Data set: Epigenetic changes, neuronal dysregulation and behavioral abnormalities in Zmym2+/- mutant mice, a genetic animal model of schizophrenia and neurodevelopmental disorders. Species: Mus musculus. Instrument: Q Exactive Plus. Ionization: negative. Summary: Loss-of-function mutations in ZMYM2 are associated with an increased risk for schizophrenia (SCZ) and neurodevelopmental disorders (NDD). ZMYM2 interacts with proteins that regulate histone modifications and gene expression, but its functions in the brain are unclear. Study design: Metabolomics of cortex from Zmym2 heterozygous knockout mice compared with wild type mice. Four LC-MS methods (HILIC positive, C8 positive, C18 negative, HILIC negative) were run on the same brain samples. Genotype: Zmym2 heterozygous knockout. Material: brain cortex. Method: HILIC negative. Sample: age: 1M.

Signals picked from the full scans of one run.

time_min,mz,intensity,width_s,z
6.62,278.026,1.1e5,2,-
6.62,294.000,3.1e5,3,-
6.62,145.051,2.5e5,5,-
6.63,73.029,5.7e5,2,-
6.63,118.993,2.3e5,42,-
6.63,191.056,1.1e5,4,-
6.63,97.988,1.5e5,3,-
6.63,186.041,1.4e5,3,-
6.64,511.328,1.7e5,39,-
6.64,183.024,1.5e5,42,-
6.64,175.061,1.2e5,3,-
6.64,408.284,1.1e5,7,-
6.64,99.009,2.7e5,1,-
6.64,98.025,1.2e5,2,-
6.65,131.035,4.8e5,2,1
6.65,136.937,1.2e5,3,-
6.65,89.024,1.1e6,41,-
6.65,139.015,1.3e6,6,-
6.65,87.045,3.4e5,4,-
6.65,123.992,2.9e5,6,-
6.65,116.035,1.3e5,6,-
6.66,131.035,4.4e5,2,-
6.66,105.019,1.6e5,6,-
6.66,72.993,1.2e5,2,-
6.66,103.040,1.0e6,4,1
6.66,85.030,8.7e5,3,1
6.66,101.024,8.5e5,3,-
6.66,122.976,3.3e5,2,-
6.66,142.999,3.2e5,5,-
6.66,177.040,1.8e5,8,-
6.66,390.255,1.4e5,81,1
6.67,89.024,1.4e6,1,-
6.67,94.981,1.2e6,3,-
6.67,173.009,9.8e5,6,-
6.67,98.972,1.2e5,6,-
6.67,76.970,1.3e6,2,-
6.67,99.009,5.8e5,2,-
6.67,96.976,2.3e5,4,-
6.68,101.024,6.5e5,2,-
6.68,72.993,2.7e5,1,-
6.68,75.009,1.8e5,3,-
6.68,122.976,3.2e5,3,-
6.68,168.963,1.4e5,9,-
6.69,85.030,7.1e5,3,-
6.69,96.976,2.1e5,2,-
6.69,99.009,6.2e5,1,-
6.69,75.009,1.9e5,1,-
6.70,76.970,1.3e6,3,-
6.70,94.981,1.2e6,2,-
6.71,99.009,6.5e5,1,1
6.71,210.992,1.1e5,5,-
6.71,75.009,2.9e5,3,-
6.72,72.993,1.2e6,2,-
6.72,99.009,5.1e5,2,1
6.72,139.015,1.1e6,3,-
6.72,172.986,5.6e5,6,-
6.72,133.009,5.3e5,2,-
6.72,123.992,2.9e5,8,-
6.72,122.976,1.9e5,2,-
6.73,244.971,1.7e5,6,-
6.74,96.976,2.2e5,3,-
6.75,96.977,2.0e5,1,-
6.76,78.959,4.3e5,2,-
6.76,75.009,2.5e5,2,-
6.76,606.075,4.5e5,5,-
6.78,87.009,3.4e5,7,-
6.78,170.970,3.1e5,4,-
6.78,268.947,2.2e5,5,-
6.78,252.973,1.4e5,3,-
6.79,102.056,1.6e5,58,-
6.82,147.030,6.3e5,4,-
6.82,98.972,1.3e5,9,-
6.83,300.049,4.9e5,6,1
6.83,76.970,1.1e6,2,-
6.84,139.015,1.1e6,2,-
6.84,73.030,5.2e5,4,-
6.84,122.976,3.6e5,2,-
6.84,76.970,1.2e6,4,-
6.84,78.959,2.7e5,3,-
6.85,123.992,2.5e5,3,-
6.85,157.014,1.8e5,4,1
6.86,124.999,2.2e5,3,-
6.86,118.993,1.9e5,45,-
6.87,173.009,8.9e5,15,-
6.87,122.976,4.6e5,2,-
6.87,157.014,1.5e5,2,-
6.87,71.014,9.6e5,1,-
6.87,103.004,2.2e5,3,-
6.88,139.015,1.1e6,2,-
6.89,71.014,7.6e5,14,-
6.91,122.976,4.6e5,2,-
6.91,78.959,2.2e5,2,-
6.91,123.992,2.6e5,6,-
6.91,97.988,1.1e5,4,-
6.92,76.970,1.2e6,2,-
6.92,139.015,1.1e6,3,-
6.92,124.999,2.5e5,4,-
6.93,94.981,1.2e6,13,-
6.93,103.004,4.1e5,7,1
6.93,87.045,1.4e5,8,-
6.93,141.017,1.1e6,22,-
6.93,73.030,8.5e5,9,1
6.93,155.947,5.5e5,27,-
6.93,122.976,4.3e5,2,-
6.93,78.959,1.8e5,2,-
6.94,119.017,1.3e5,68,-
6.96,89.024,1.1e6,9,-
6.96,78.966,1.1e5,21,-
6.97,78.959,1.9e5,3,-
6.98,139.015,1.1e6,7,-
6.98,122.976,4.0e5,3,-
6.98,130.087,1.7e5,3,-
6.98,463.037,1.2e5,5,1
6.99,98.972,1.1e5,8,-
6.99,425.081,4.5e5,5,1
6.99,96.976,2.3e5,9,-
7.00,76.970,1.1e6,2,-
7.01,122.976,5.0e5,1,-
7.01,142.999,3.3e5,13,-
7.01,114.980,1.4e5,26,-
7.01,129.019,1.3e5,13,-
7.01,98.972,1.1e5,1,-
7.02,76.970,1.2e6,6,-
7.02,96.970,2.8e5,2,-
7.04,122.976,4.7e5,2,-
7.04,78.959,2.6e5,2,-
7.04,124.999,2.4e5,6,-
7.04,158.989,2.6e5,63,-
7.05,293.176,1.6e5,70,-
7.05,97.988,1.1e5,6,-
7.06,133.014,7.4e5,7,-
7.06,122.976,5.1e5,1,-
7.08,139.015,1.0e6,2,-
7.08,73.030,4.3e5,4,-
7.08,124.999,2.4e5,6,-
7.08,105.019,2.3e5,67,-
7.08,231.028,1.7e5,4,-
7.09,122.976,4.9e5,3,-
7.10,229.012,6.9e5,10,1
7.11,382.101,1.3e5,5,1
7.11,94.981,1.1e6,1,-
7.11,171.007,3.8e5,5,1
7.11,123.992,2.3e5,14,-
7.12,76.970,1.1e6,2,-
7.12,78.959,8.2e5,2,-
7.12,300.049,3.7e5,6,1
7.13,139.015,1.0e6,2,-
7.13,127.077,3.4e5,6,1
7.13,96.976,2.3e5,4,-
7.13,122.976,4.8e5,1,-
7.13,171.067,3.7e5,6,-
7.13,275.089,2.7e5,5,-
7.14,78.959,1.1e6,1,-
7.14,94.981,1.1e6,1,-
7.14,319.044,3.0e5,7,1
7.15,139.015,1.0e6,3,-
7.15,71.014,4.4e5,10,-
7.15,101.024,2.5e5,6,-
7.15,206.947,1.6e5,6,-
7.16,76.970,1.2e6,3,-
7.16,94.981,1.2e6,5,-
7.16,173.009,1.1e6,32,-
7.16,289.033,6.9e5,7,1
7.16,73.030,4.5e5,4,-
7.16,130.087,1.8e5,4,-
7.17,168.991,2.7e5,11,-
7.17,232.903,1.1e5,7,-
7.17,122.976,5.1e5,2,-
7.18,142.999,3.5e5,35,-
7.19,88.988,6.0e5,2,-
7.19,211.002,1.6e5,5,-
7.19,117.019,3.5e5,11,-
7.20,76.970,9.8e5,1,-
7.22,76.970,1.1e6,2,-
7.22,232.893,1.3e5,5,-
7.23,88.988,1.4e6,4,1
7.23,98.956,1.7e5,5,-
7.24,121.030,1.8e5,6,-
7.24,188.963,7.2e5,5,-
7.24,123.992,2.0e5,5,-
7.24,87.009,1.5e5,5,-
7.24,344.896,1.1e5,7,-
7.24,133.014,7.2e5,5,-
7.24,73.030,4.5e5,2,-
7.24,208.963,3.2e5,6,1
7.24,266.940,1.3e5,5,-
7.25,138.980,2.9e5,14,-
7.25,121.030,1.6e5,2,-
7.25,199.002,6.5e5,5,1
7.26,122.976,4.8e5,3,-
7.26,236.958,2.0e5,6,1
7.26,357.000,1.3e5,15,-
7.27,130.087,2.0e5,6,-
7.27,76.970,1.2e6,3,-
7.27,94.981,1.2e6,3,-
7.28,176.936,2.5e5,6,-
7.28,88.988,4.6e5,1,-
7.28,73.030,4.1e5,3,-
7.28,124.999,2.1e5,8,-
7.29,122.976,4.9e5,2,-
